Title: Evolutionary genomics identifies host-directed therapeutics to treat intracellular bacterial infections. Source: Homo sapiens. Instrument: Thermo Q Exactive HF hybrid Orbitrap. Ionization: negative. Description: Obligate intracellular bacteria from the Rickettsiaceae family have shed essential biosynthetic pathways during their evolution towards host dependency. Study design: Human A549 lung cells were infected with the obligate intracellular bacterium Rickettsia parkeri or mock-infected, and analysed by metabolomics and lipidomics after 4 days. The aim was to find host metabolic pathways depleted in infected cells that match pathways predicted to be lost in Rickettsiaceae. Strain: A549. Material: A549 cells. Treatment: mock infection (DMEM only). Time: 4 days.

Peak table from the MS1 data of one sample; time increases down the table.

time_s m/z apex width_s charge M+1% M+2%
663 831.6581 2.7e5 69 - - -
663 879.6671 2.1e5 26 - - -
664 243.9530 2.4e5 14 - - -
665 877.6653 5.9e5 71 1 66 -
665 952.7634 2.8e5 6 1 64 -
665 891.6807 1.3e6 70 - - -
665 472.2405 3.8e5 22 1 32 -
665 926.7475 1.8e5 5 1 75 39
666 996.7892 3.6e5 11 1 65 -
666 995.7847 1.9e5 6 - - -
666 1022.8047 3.2e5 7 1 68 -
668 378.1536 1.6e6 14 - - -
668 399.1903 3.4e5 8 - - -
668 387.0266 3.2e5 10 - - -
668 379.2796 2.7e5 15 - - -
669 305.0234 4.2e5 9 - - -
669 256.0831 3.0e5 11 - - -
669 310.2025 9.9e5 8 - - -
669 920.7591 6.6e5 8 1 58 28
669 232.9244 2.9e5 12 - - -
669 262.9763 2.6e5 10 - - -
669 508.9855 2.5e5 9 - - -
670 337.2364 9.3e5 42 - - -
670 531.4699 4.6e5 8 - - -
670 919.7560 4.5e5 8 - - -
670 363.2518 3.8e5 16 - - -
670 426.9823 3.7e5 12 - - -
670 469.2662 3.3e5 10 1 32 -
670 268.1168 3.1e5 9 - - -
670 407.2838 3.0e5 9 - - -
670 903.7682 2.8e5 5 1 69 -
670 405.2681 2.5e5 13 - - -
670 409.2450 2.5e5 9 - - -
670 230.0488 2.4e5 6 - - -
670 330.9637 1.8e5 9 - - -
670 358.9952 1.2e6 13 1 11 -
670 373.0107 9.6e5 13 - - -
670 291.0077 8.6e5 13 1 10 -
670 276.9919 8.2e5 10 - - -
670 298.1301 6.0e5 214 - - -
